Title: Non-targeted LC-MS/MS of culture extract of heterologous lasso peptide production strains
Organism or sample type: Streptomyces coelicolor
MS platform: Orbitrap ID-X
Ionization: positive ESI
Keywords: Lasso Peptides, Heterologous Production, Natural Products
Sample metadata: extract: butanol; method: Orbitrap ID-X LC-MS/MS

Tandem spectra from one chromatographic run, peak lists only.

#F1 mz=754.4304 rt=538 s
strong (>30%): 201.1236 555.3180 637.3199
medium (5-30%): 84.0806 159.9655 237.0329 396.2419 423.3258 538.2878 609.3260 729.5447 738.3888

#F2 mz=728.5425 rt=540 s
strong (>30%): 84.0820 200.1191 201.1270 319.2403 410.3226
medium (5-30%): 100.0408 101.0850 102.0928 138.0936 154.0889 165.1051 166.0891 183.1161 201.1036 318.2325 400.2401 401.2483 411.3304

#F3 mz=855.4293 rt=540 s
strong (>30%): 168.1019 521.2050 539.2160 737.3116 787.4530 855.4304
medium (5-30%): 169.1049 201.1233 293.9802 311.9918 422.1754 440.1840 441.2769 442.2805 455.1940 520.2051 538.2166 583.3458 655.3070 825.4625 837.4582
weak (<5%): 100.0393 186.1134 199.1077 261.1257 397.1079 493.2170 522.2095 537.2053 638.2861

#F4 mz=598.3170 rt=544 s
strong (>30%): 254.9952 358.1437
medium (5-30%): 156.9581 197.9973 228.0081 256.0029 273.0061 308.1078 312.1024 326.1176 328.1337 411.1481
weak (<5%): 256.0388 324.1008 442.1664

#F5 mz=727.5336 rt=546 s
strong (>30%): 201.1271 227.1433 345.2564 385.2527
medium (5-30%): 84.0820 86.0975 100.0409 102.0924 145.1358 154.0870 165.1050 168.1050 185.1319 267.1390 319.2380 345.2048 367.3037 383.2982 395.3335 401.2471 427.2617 567.4237
weak (<5%): 133.0871 183.1151

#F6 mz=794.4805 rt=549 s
strong (>30%): 794.4765
medium (5-30%): 409.1752 594.3624 676.3674
weak (<5%): 165.1015 207.0406 225.0519 229.0831 235.0361 237.0515 239.0672 253.0466 255.0621 293.0780 335.1360 353.1451 395.2550 431.2549 432.2629 433.2705 435.2867 452.1557 459.2495 461.2626 477.2593 479.2744 494.2617 495.2694 512.2753 552.2546 577.3365 648.3725 693.3939 694.3778 776.4628 777.4515

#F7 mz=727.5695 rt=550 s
strong (>30%): 84.0819 185.1317 201.1270 303.2450 385.2528 409.3513
medium (5-30%): 86.0977 100.0408 102.0928 154.0889 165.1051 168.1048 183.1161 186.1157 201.1037 267.1391 310.3166 319.2404 326.3116 425.3463 527.4630 543.4589 609.4714
weak (<5%): 303.2028 367.2417 367.3027 401.2479

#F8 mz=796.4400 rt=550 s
strong (>30%): 596.3610 678.3661
medium (5-30%): 209.0377 211.0534 213.0690 227.0483 231.0797 237.0326 239.0483 255.0432 257.0588 295.0747 337.1325 355.1432 380.2275 395.2373 397.2530 399.2686 434.2609 435.2684 437.2839 454.1523 461.2479 463.2636 479.2582 481.2732 496.2632 497.2687 514.2711 554.2523 579.3354 650.3712 695.3919 696.3762 778.4633 779.4497

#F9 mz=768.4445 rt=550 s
strong (>30%): 768.4490
medium (5-30%): 551.3061 568.3312 622.3411 650.3359
weak (<5%): 227.0486 231.0799 237.0332 239.0484 241.0645 255.0439 257.0589 295.0743 337.1337 355.1431 366.2201 367.2165 369.2209 371.2382 407.2378 409.2528 435.2333 451.2271 453.2436 454.1531 467.3378 468.2334 469.2379 486.2398 554.2545 568.4301 667.3587 668.3438 668.4573 750.4352 751.4209

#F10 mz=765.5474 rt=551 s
strong (>30%): 765.5417
medium (5-30%): 323.2071 365.2180 365.3158 423.2239 465.3328 565.4335 665.4499
weak (<5%): 123.0896 166.0480 223.1064 225.1224 240.1094 252.1333 323.2691 407.2294 423.2858 424.2344 447.3249 523.3230 565.3348 623.4030

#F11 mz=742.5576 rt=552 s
strong (>30%): 84.0826 200.1205 201.1283 319.2424 424.3416
medium (5-30%): 84.0762 100.0415 101.0857 102.0936 154.0899 165.1062 166.0902 183.1173 201.1049 318.2346 400.2434 401.2510 425.3493
weak (<5%): 138.0945 283.1362 326.3137 407.3386

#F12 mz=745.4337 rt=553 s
strong (>30%): 84.0825 201.1281 202.1315
medium (5-30%): 85.0853 100.0409 102.0935 154.0889 165.1065 183.1165 201.1055 202.1073 203.1331 319.2419 320.2456 321.2464 327.3150 401.2451 402.2543 403.2554 425.3431 426.3528 427.3562
weak (<5%): 138.0938

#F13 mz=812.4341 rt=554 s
strong (>30%): 664.3529 812.4398
medium (5-30%): 285.2443 565.3219 582.3467 636.3580 682.3629
weak (<5%): 201.1241 228.2708 239.0475 257.0605 366.2139 385.1161 385.2498 420.2442 421.2563 423.2690 437.2448 449.2455 465.2428 467.2624 482.2424 483.2544 500.2620 532.3231 537.2227 664.4721 750.4389 766.4377 768.4486 794.4423

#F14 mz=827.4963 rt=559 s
strong (>30%): 714.5245 827.4927
medium (5-30%): 200.1151 201.1231 396.2984
weak (<5%): 91.9464 154.0851 165.1017 166.0859 183.1123 318.2267 319.2350 397.3071 400.2319 467.3108 597.3566 651.3710 679.3666 714.3823 759.4559

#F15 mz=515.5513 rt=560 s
strong (>30%): 258.2795 259.2827 260.2858

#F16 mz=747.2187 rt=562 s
strong (>30%): 601.1728 655.1843 660.1873 673.1961 674.2016
medium (5-30%): 89.0609 133.0881 168.1045 531.2267 587.1571 614.1792 615.1909 641.1727 642.1779 659.1827 687.2114 688.2125 697.1956 715.1979 732.2050
weak (<5%): 83.0227 432.1967 600.1641 628.1602 672.1989

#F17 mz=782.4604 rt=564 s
strong (>30%): 782.4588
medium (5-30%): 582.3437 636.3540 664.3488
weak (<5%): 209.0372 211.0529 213.0687 227.0478 237.0319 239.0475 241.0628 255.0431 257.0586 295.0738 337.1315 355.1425 381.2222 383.2359 385.2529 420.2466 421.2518 423.2680 437.2453 449.2459 454.1516 465.2415 467.2559 482.2464 483.2509 500.2541 554.2505 565.3177 681.3770 682.3579 764.4465 765.4345

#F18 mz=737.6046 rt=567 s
strong (>30%): 116.1078 737.6055
medium (5-30%): 84.0814 123.1177 142.1236 283.2660 340.3237

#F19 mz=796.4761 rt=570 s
strong (>30%): 796.4838
medium (5-30%): 596.3662 650.3751 678.3727
weak (<5%): 209.0394 211.0548 213.0710 227.0504 231.0814 237.0343 239.0502 255.0446 257.0610 293.0609 295.0771 337.1355 355.1454 395.2411 397.2572 399.2715 435.2717 437.2880 451.2674 454.1567 463.2668 479.2626 481.2779 496.2675 497.2716 514.2764 554.2578 579.3407 695.3979 696.3815 778.4729 779.4540

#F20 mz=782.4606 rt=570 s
strong (>30%): 782.4653
medium (5-30%): 421.2540 454.1533 565.3229 582.3470 636.3577 664.3524
weak (<5%): 213.0690 227.0490 231.0809 237.0331 239.0487 255.0435 257.0596 295.0747 337.1322 355.1436 365.2200 366.2171 381.2225 383.2370 385.2530 420.2455 423.2700 437.2469 449.2496 465.2438 467.2574 482.2498 483.2534 500.2569 554.2548 681.3809 682.3616 764.4532 765.4386

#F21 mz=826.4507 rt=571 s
strong (>30%): 678.3649 826.4499
medium (5-30%): 257.0587 496.2592 579.3336 596.3588 650.3701 696.3748 780.4441
weak (<5%): 154.9668 201.1230 342.2411 380.2209 435.2654 479.2535 481.2672 497.2690 514.2711 537.2281

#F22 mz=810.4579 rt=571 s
strong (>30%): 810.4570
medium (5-30%): 397.1553 414.1582 568.3292 650.3339 792.4452
weak (<5%): 90.0474 215.0486 217.0642 227.0490 231.0803 245.0593 254.0713 255.0436 255.0802 257.0591 297.0541 298.0869 299.0699 310.0856 352.1332 364.1324 366.1487 379.1447 407.2373 409.2529 451.2277 453.2423 469.2368 486.2376 551.3041 596.2622 610.3751 622.3387 668.3456 692.3814

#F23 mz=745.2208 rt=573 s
strong (>30%): 84.0820 201.1271 599.1748 653.1873 658.1895 671.1976 672.2049 685.2148
medium (5-30%): 85.0851 89.0606 100.0406 102.0925 165.1029 202.1303 203.1315 281.0020 313.0273 319.2412 320.2428 401.2463 426.3436 463.2282 528.3127 545.3316 546.3080 581.1581 585.1594 612.1823 613.1895 640.1794 642.3397 660.3605 686.2162 695.1992 699.3032 713.2068

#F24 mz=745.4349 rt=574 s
strong (>30%): 84.0820 201.1269 545.3298 658.1891 660.3589 671.1974 672.2031
medium (5-30%): 85.0851 86.0974 89.0608 102.0923 165.1037 183.1149 202.1306 203.1323 319.2368 401.2431 402.2525 425.3408 463.2339 546.3159 563.3375 592.0526 599.1769 599.3361 612.1883 613.1792 615.3257 640.1768 642.3476 653.1874 685.2145 686.2189 695.2024 699.3000 699.4360

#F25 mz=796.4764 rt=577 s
strong (>30%): 796.4741
medium (5-30%): 596.3594 678.3652
weak (<5%): 209.0372 227.0480 231.0786 237.0319 239.0481 255.0417 257.0579 295.0737 337.1336 340.1290 355.1428 380.2264 395.2363 397.2502 434.2574 435.2676 437.2829 451.2571 454.1495 461.2455 463.2598 479.2563 481.2699 496.2620 497.2646 537.2242 554.2493 579.3339 650.3702 695.3867 696.3746 778.4630 779.4445

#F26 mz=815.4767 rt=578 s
strong (>30%): 641.3754 669.3716 701.4001 786.4510
medium (5-30%): 89.0597 90.9389 251.2178 268.8755 438.7265 450.4388 587.3634 588.3528 625.3929 687.3885 754.4183
weak (<5%): 119.0852

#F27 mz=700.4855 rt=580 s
strong (>30%): 201.1269 397.3147
medium (5-30%): 84.0819 89.0608 102.0928 165.1049 201.1037 256.3042 257.3073 283.1345 304.1924 401.2472 597.4376
weak (<5%): 100.0404 154.0882 183.1159 298.2787

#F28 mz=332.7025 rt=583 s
strong (>30%): 91.0542
medium (5-30%): 240.2689

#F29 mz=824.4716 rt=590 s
strong (>30%): 824.4705
medium (5-30%): 397.1538 414.1562 582.3443 664.3491 806.4586
weak (<5%): 197.0368 215.0475 217.0636 227.0474 239.0471 255.0428 255.0786 257.0580 279.0425 281.0579 298.0849 299.0689 352.1320 364.1314 366.1474 366.2071 379.1428 381.2207 420.2442 421.2520 423.2667 449.2470 465.2413 467.2568 482.2516 483.2523 500.2532 565.3177 596.2606 636.3536

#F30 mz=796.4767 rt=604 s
strong (>30%): 796.4734
medium (5-30%): 596.3594 678.3649
weak (<5%): 89.0595 133.0853 144.8097 194.1451 209.0354 213.0677 231.0793 255.0434 257.0610 294.7402 295.0728 380.2272 395.2365 397.2510 435.2697 437.2847 454.1530 479.2590 497.2646 514.2708 579.3320 635.3674 650.3679 696.3744 779.4391

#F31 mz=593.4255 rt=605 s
strong (>30%): 309.3266 310.3109 327.3380 593.4263
medium (5-30%): 365.2162
weak (<5%): 87.0441 133.0856 265.1161

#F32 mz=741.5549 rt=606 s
strong (>30%): 84.0819 166.1618 340.3274 705.5909
medium (5-30%): 89.0612 102.0928 120.0592 123.1188 283.2688

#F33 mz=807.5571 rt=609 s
strong (>30%): 807.5556
medium (5-30%): 365.2159 565.3318
weak (<5%): 223.1049 265.1158 323.2054 350.2047 351.2119 365.3134 383.2272 423.2214 425.2380 465.2322 465.3296 549.3384 565.4294 566.3409 665.4464

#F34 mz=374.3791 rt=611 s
strong (>30%): 178.1593 374.3814
medium (5-30%): 206.1910
weak (<5%): 69.0697 71.0851 84.0803 91.0538

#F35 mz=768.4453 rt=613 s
strong (>30%): 768.4426
medium (5-30%): 551.3019 568.3282 650.3326
weak (<5%): 209.0376 213.0691 227.0478 229.0628 231.0800 237.0327 239.0481 255.0432 257.0589 295.0741 337.1324 352.1935 367.2068 369.2199 371.2368 406.2287 407.2368 409.2535 435.2295 451.2264 453.2422 454.1515 468.2304 469.2373 486.2403 554.2499 622.3389 649.3417 667.3564 668.3420 750.4320 751.4139

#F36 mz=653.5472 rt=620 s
strong (>30%): 84.0803 129.1017
medium (5-30%): 85.0836 130.0857 130.1051 366.2637 367.2673 368.2700 380.2802 381.2829 382.2863 384.2881 385.2824 386.2810 399.2974 402.3046 403.3076 637.5424

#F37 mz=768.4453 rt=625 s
strong (>30%): 768.4422
medium (5-30%): 454.1504 568.3279 650.3333
weak (<5%): 209.0368 211.0530 227.0473 231.0796 237.0319 239.0468 255.0423 257.0587 295.0756 337.1320 355.1422 371.2345 372.1479 406.2278 407.2367 409.2524 423.2333 433.2138 435.2327 451.2271 453.2415 468.2293 469.2362 486.2389 551.3022 554.2488 622.3379 649.3470 667.3561 668.3411 750.4286 751.4124

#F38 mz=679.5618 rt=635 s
strong (>30%): 84.0813 129.1032 130.0872 679.5699
medium (5-30%): 147.1140 295.2303 385.3474 399.3633 410.2956 424.3113 427.3224 441.3378
weak (<5%): 89.0603 281.2146

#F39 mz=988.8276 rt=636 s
strong (>30%): 546.4880
medium (5-30%): 201.1237 233.1502 443.3487 528.4771

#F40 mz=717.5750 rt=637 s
strong (>30%): 89.0610 133.0881 601.5510
medium (5-30%): 84.0819 87.0453 90.0639 134.0909 177.1143 294.9931 331.7538 503.3112 504.3198 505.3719 533.3979 561.4379 576.5110
weak (<5%): 107.0869 201.1259 409.1253 600.5413
